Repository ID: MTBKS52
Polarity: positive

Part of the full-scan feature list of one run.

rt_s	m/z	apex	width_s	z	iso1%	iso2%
984	408.370	1.5e1	6	-	-	-
984	708.496	1.1e1	6	-	-	-
984	582.608	4.9e1	4	-	-	-
984	535.505	2.8e1	6	-	-	-
984	539.525	2.6e1	5	-	-	-
984	720.729	2.0e1	7	-	-	-
984	751.518	1.6e1	4	-	-	-
984	717.545	1.3e1	4	-	-	-
984	500.532	1.2e1	5	-	-	-
985	664.677	4.8e1	11	-	-	-
985	623.625	4.8e1	3	-	-	-
985	705.704	2.4e1	4	-	-	-
985	557.482	2.1e1	5	-	-	-
985	738.699	1.7e1	4	-	-	-
985	567.574	3.7e1	14	-	-	-
985	540.558	3.4e1	4	-	-	-
985	573.514	3.0e1	8	-	-	-
985	669.623	2.7e1	8	-	-	-
985	141.991	2.1e1	4	-	-	-
985	415.294	1.7e1	4	-	-	-
985	674.464	1.7e1	6	-	-	-
986	583.609	2.6e1	8	-	-	-
986	243.894	2.4e1	5	-	-	-
986	599.544	2.1e1	2	-	-	-
986	712.664	2.0e1	5	-	-	-
986	182.969	1.7e1	9	-	-	-
986	928.248	1.7e1	6	-	-	-
986	596.621	4.2e1	10	-	-	-
986	609.606	3.9e1	5	-	-	-
986	589.549	3.6e1	7	-	-	-
986	537.513	2.8e1	7	-	-	-
986	445.327	2.8e1	4	-	-	-
986	546.504	2.6e1	6	-	-	-
986	494.474	1.9e1	5	-	-	-
986	500.522	1.7e1	4	-	-	-
986	748.573	1.3e1	5	-	-	-
987	660.648	5.0e1	6	-	-	-
987	574.542	4.0e1	3	-	-	-
987	385.307	3.2e1	5	-	-	-
987	643.589	3.1e1	4	-	-	-
987	671.621	3.0e1	9	-	-	-
987	560.526	3.0e1	11	-	-	-
987	673.635	2.7e1	3	-	-	-
987	535.498	2.5e1	8	-	-	-
987	629.582	2.4e1	3	-	-	-
987	685.632	2.3e1	5	-	-	-
987	525.531	2.0e1	4	-	-	-
987	483.470	1.1e1	6	-	-	-
987	581.581	4.2e1	5	-	-	-
987	551.532	3.7e1	16	-	-	-
987	523.511	2.3e1	5	-	-	-
987	529.432	1.5e1	4	-	-	-
988	579.563	4.5e1	4	-	-	-
988	399.309	2.7e1	6	-	-	-
988	413.279	2.7e1	4	-	-	-
988	696.682	2.7e1	5	-	-	-
988	171.155	1.3e1	6	-	-	-
988	438.390	1.2e1	6	-	-	-
988	406.336	4.9e1	21	-	-	-
988	588.554	4.8e1	20	-	-	-
988	524.520	4.4e1	19	-	-	-
988	708.690	3.2e1	7	-	-	-
988	663.665	3.1e1	13	-	-	-
988	584.503	2.7e1	5	-	-	-
988	519.464	1.9e1	5	-	-	-
988	789.634	1.7e1	6	-	-	-
988	112.521	1.1e1	4	-	-	-
989	665.677	3.4e1	7	-	-	-
989	313.241	2.9e1	8	-	-	-
989	597.620	2.5e1	5	-	-	-
989	533.476	2.4e1	6	-	-	-
989	571.502	2.2e1	5	-	-	-
989	487.369	1.9e1	4	-	-	-
989	100.511	1.8e1	12	-	-	-
989	124.092	1.2e1	7	-	-	-
989	495.477	1.0e1	4	-	-	-
989	338.343	4.9e1	5	-	-	-
989	624.637	4.3e1	5	-	-	-
989	549.522	3.6e1	7	-	-	-
989	561.525	3.5e1	5	-	-	-
989	637.650	3.1e1	4	-	-	-
989	656.615	3.1e1	8	-	-	-
989	553.565	2.9e1	3	-	-	-
989	539.545	2.8e1	6	-	-	-
989	720.711	2.8e1	5	-	-	-
989	699.643	2.2e1	6	-	-	-
989	506.468	1.9e1	4	-	-	-
989	683.619	1.8e1	3	-	-	-
989	243.888	1.7e1	5	-	-	-
990	614.568	3.2e1	4	-	-	-
990	572.504	3.1e1	9	-	-	-
990	686.651	2.9e1	6	-	-	-
990	627.566	2.4e1	5	-	-	-
990	484.380	2.1e1	5	-	-	-
990	509.481	2.1e1	3	-	-	-
990	556.452	1.7e1	4	-	-	-
990	449.377	1.6e1	4	-	-	-
990	648.648	5.1e1	9	-	-	-
990	705.550	2.9e1	6	-	-	-
990	555.577	2.4e1	9	-	-	-
991	660.633	5.3e1	10	-	-	-
991	582.596	4.7e1	4	-	-	-
991	619.596	4.2e1	9	-	-	-
991	537.522	3.3e1	5	-	-	-
991	520.485	2.9e1	7	-	-	-
991	702.694	2.6e1	5	-	-	-
991	577.382	2.2e1	9	-	-	-
991	709.695	1.9e1	5	-	-	-
991	617.588	3.2e1	7	-	-	-
991	683.655	2.1e1	4	-	-	-
991	511.506	1.8e1	6	-	-	-
992	146.986	4.8e1	28	-	-	-
992	593.586	4.7e1	13	-	-	-
992	630.602	4.6e1	16	-	-	-
992	541.559	2.3e1	4	-	-	-
992	625.650	2.1e1	5	-	-	-
992	733.540	1.6e1	5	-	-	-
992	647.634	4.9e1	9	-	-	-
992	588.546	4.2e1	7	-	-	-
992	589.547	3.7e1	5	-	-	-
992	600.539	3.4e1	4	-	-	-
992	679.679	3.3e1	5	-	-	-
992	682.662	3.0e1	5	-	-	-
992	612.198	3.0e1	9	-	-	-
992	734.711	2.1e1	4	-	-	-
992	689.690	1.9e1	5	-	-	-
992	498.410	1.2e1	8	-	-	-
993	605.582	4.6e1	7	-	-	-
993	643.582	3.3e1	3	-	-	-
993	629.581	3.2e1	14	-	-	-
993	587.532	2.8e1	10	-	-	-
993	730.707	2.6e1	9	-	-	-
993	496.492	2.0e1	5	-	-	-
993	384.357	1.6e1	2	-	-	-
993	170.101	1.5e1	11	-	-	-
993	509.499	1.3e1	4	-	-	-
993	757.659	1.2e1	5	-	-	-
993	396.354	9.1e0	2	-	-	-
993	610.623	4.8e1	4	-	-	-
993	522.501	3.6e1	7	-	-	-
993	561.511	3.2e1	7	-	-	-
993	568.488	2.8e1	4	-	-	-
993	750.534	2.5e1	11	-	-	-
993	553.555	2.4e1	4	-	-	-
993	407.337	1.9e1	11	-	-	-
994	658.632	4.3e1	6	-	-	-
994	676.671	4.3e1	7	-	-	-
994	690.685	4.1e1	9	-	-	-
994	551.537	3.8e1	6	-	-	-
994	357.271	3.6e1	7	-	-	-
994	526.540	3.4e1	20	-	-	-
994	613.530	3.0e1	4	-	-	-
994	250.185	1.7e1	6	-	-	-
994	486.506	1.0e1	3	-	-	-
994	633.620	4.2e1	6	-	-	-
994	682.637	3.1e1	4	-	-	-
994	684.621	2.8e1	4	-	-	-
994	711.665	2.1e1	3	-	-	-
994	509.481	2.1e1	4	-	-	-
994	124.093	1.2e1	3	-	-	-
994	540.440	1.1e1	4	-	-	-
995	649.642	4.5e1	4	-	-	-
995	676.679	4.2e1	5	-	-	-
995	644.607	4.1e1	6	-	-	-
995	534.507	3.3e1	16	-	-	-
995	751.539	2.4e1	2	-	-	-
995	484.493	1.5e1	5	-	-	-
995	538.540	5.1e1	14	-	-	-
995	576.555	4.7e1	13	-	-	-
995	548.519	3.9e1	6	-	-	-
995	688.679	3.4e1	4	-	-	-
995	583.599	3.4e1	7	-	-	-
995	139.991	2.3e1	7	-	-	-
995	764.746	2.1e1	7	-	-	-
996	615.558	3.4e1	13	-	-	-
996	704.678	3.2e1	5	-	-	-
996	536.531	3.1e1	5	-	-	-
996	547.504	2.5e1	2	-	-	-
996	399.310	2.3e1	5	-	-	-
996	569.577	2.3e1	6	-	-	-
996	429.341	2.1e1	6	-	-	-
996	102.076	1.7e1	5	-	-	-
996	667.584	1.6e1	6	-	-	-
996	650.669	5.0e1	6	-	-	-
996	607.597	4.5e1	14	-	-	-
996	706.685	3.4e1	4	-	-	-
996	675.650	3.1e1	6	-	-	-
996	313.248	2.9e1	3	-	-	-
996	507.472	1.6e1	6	-	-	-
996	492.450	1.5e1	6	-	-	-
996	136.027	1.2e1	9	-	-	-
997	338.352	4.8e1	6	-	-	-
997	510.504	3.3e1	7	-	-	-
997	105.959	1.6e1	5	-	-	-
997	492.473	1.2e1	6	-	-	-
997	563.538	3.5e1	16	-	-	-
997	525.528	1.8e1	5	-	-	-
998	568.582	4.9e1	6	-	-	-
998	595.600	4.7e1	7	-	-	-
998	605.578	4.6e1	4	-	-	-
